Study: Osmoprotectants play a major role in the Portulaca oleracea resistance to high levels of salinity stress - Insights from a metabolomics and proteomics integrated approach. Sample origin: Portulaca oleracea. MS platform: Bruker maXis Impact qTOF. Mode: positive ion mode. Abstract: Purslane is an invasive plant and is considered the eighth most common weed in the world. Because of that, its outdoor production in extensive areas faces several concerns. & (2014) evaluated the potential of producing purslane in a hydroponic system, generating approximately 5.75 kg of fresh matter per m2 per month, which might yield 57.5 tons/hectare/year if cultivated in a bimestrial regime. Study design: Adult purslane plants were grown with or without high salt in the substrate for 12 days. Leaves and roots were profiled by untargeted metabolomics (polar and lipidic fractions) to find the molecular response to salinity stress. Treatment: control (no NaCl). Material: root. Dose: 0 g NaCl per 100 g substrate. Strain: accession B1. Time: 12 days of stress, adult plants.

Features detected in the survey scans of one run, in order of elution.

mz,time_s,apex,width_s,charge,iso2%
810.8,995,1.2e3,5,-,-
522.6,995,1.0e3,12,-,-
681.5,995,9.2e2,22,-,-
828.7,995,8.4e2,15,-,-
855.7,995,8.4e2,12,-,-
367.1,995,1.1e3,33,-,-
301.1,995,1.1e3,3,-,-
409.4,996,1.6e3,2,-,-
327.2,996,1.3e3,5,-,-
823.8,997,1.7e3,22,-,-
924.8,997,9.2e2,3,-,-
362.9,997,1.1e3,12,-,-
781.1,997,8.1e2,8,-,-
955.2,998,8.2e2,7,-,-
804.7,999,1.5e3,11,-,-
461.4,999,1.3e3,28,-,-
886.8,999,1.1e3,14,-,-
983.7,999,9.3e2,5,-,-
824.8,999,9.2e2,7,-,-
739.5,999,8.9e2,8,-,-
327.2,1000,1.1e3,4,-,-
816.9,1000,1.1e3,13,-,-
441.3,1000,1.0e3,20,-,-
482.4,1000,1.0e3,3,-,-
874.9,1000,8.6e2,10,-,-
887.8,1000,1.1e3,8,-,-
297.2,1000,8.4e2,4,-,-
783.8,1001,1.6e3,10,1,-
438.4,1001,1.0e3,15,-,-
797.7,1001,9.8e2,21,-,-
308.2,1001,8.6e2,5,-,-
788.7,1002,1.3e3,10,-,-
722.5,1002,1.1e3,12,-,-
867.6,1002,1.0e3,10,-,-
297.2,1002,8.4e2,4,-,-
294.9,1002,2.4e3,20,-,-
855.7,1002,1.5e3,9,-,-
851.8,1002,1.2e3,5,-,-
549.4,1003,1.2e3,23,-,-
805.7,1003,1.1e3,8,-,-
872.8,1003,1.1e3,10,-,-
307.2,1003,2.3e3,21,-,-
803.7,1003,2.3e3,12,-,-
810.7,1003,1.9e3,10,-,-
430.9,1003,9.4e2,5,-,-
1013.2,1003,8.9e2,12,-,-
710.7,1004,1.5e3,12,-,-
787.7,1004,1.9e3,10,-,-
868.1,1004,9.8e2,20,-,-
301.1,1004,9.2e2,9,-,-
409.4,1005,9.4e2,5,-,-
327.2,1005,1.3e3,5,-,-
681.2,1005,9.8e2,2,-,-
505.9,1006,9.8e2,9,-,-
984.9,1006,9.6e2,5,-,-
855.9,1007,1.2e3,3,1,-
809.6,1007,8.6e2,30,-,-
897.7,1007,1.0e3,5,-,-
781.1,1007,8.8e2,10,-,-
362.9,1008,9.4e2,6,-,-
896.6,1008,8.4e2,17,-,-
855.7,1008,1.2e3,4,-,-
293.2,1008,1.1e3,21,-,-
954.7,1008,8.1e2,18,-,-
780.6,1009,8.2e2,10,-,-
327.2,1009,1.3e3,5,-,-
815.7,1009,9.7e2,21,1,-
482.4,1010,8.2e2,24,-,-
339.3,1010,1.1e3,34,-,-
955.2,1011,9.3e2,18,-,-
897.7,1012,1.8e3,7,-,-
739.5,1012,1.2e3,8,-,-
489.8,1012,8.2e2,9,-,-
293.2,1013,1.3e3,3,-,-
383.4,1013,9.5e2,6,-,-
720.2,1014,1.2e3,19,-,-
831.7,1014,1.1e3,41,-,-
433.3,1014,9.4e2,21,-,-
983.7,1014,8.9e2,12,-,-
925.7,1014,1.0e3,4,-,-
984.2,1015,9.4e2,21,-,-
836.8,1015,1.8e3,2,-,-
898.8,1015,9.4e2,12,-,-
700.5,1015,9.2e2,9,-,-
881.7,1016,1.2e3,10,-,-
293.2,1016,1.0e3,4,-,-
778.2,1016,9.4e2,9,-,-
912.8,1016,9.6e2,14,-,-
836.8,1017,1.8e3,3,-,-
430.9,1017,9.3e2,5,-,-
810.1,1017,8.6e2,16,-,-
877.8,1017,8.6e2,10,-,-
438.4,1018,1.0e3,7,-,-
720.2,1018,9.2e2,8,-,-
409.4,1018,8.5e2,8,-,-
681.5,1018,9.4e2,16,-,-
441.3,1018,8.6e2,11,-,-
926.2,1019,8.3e2,15,-,-
307.2,1020,2.2e3,5,-,-
897.7,1020,8.4e2,4,-,-
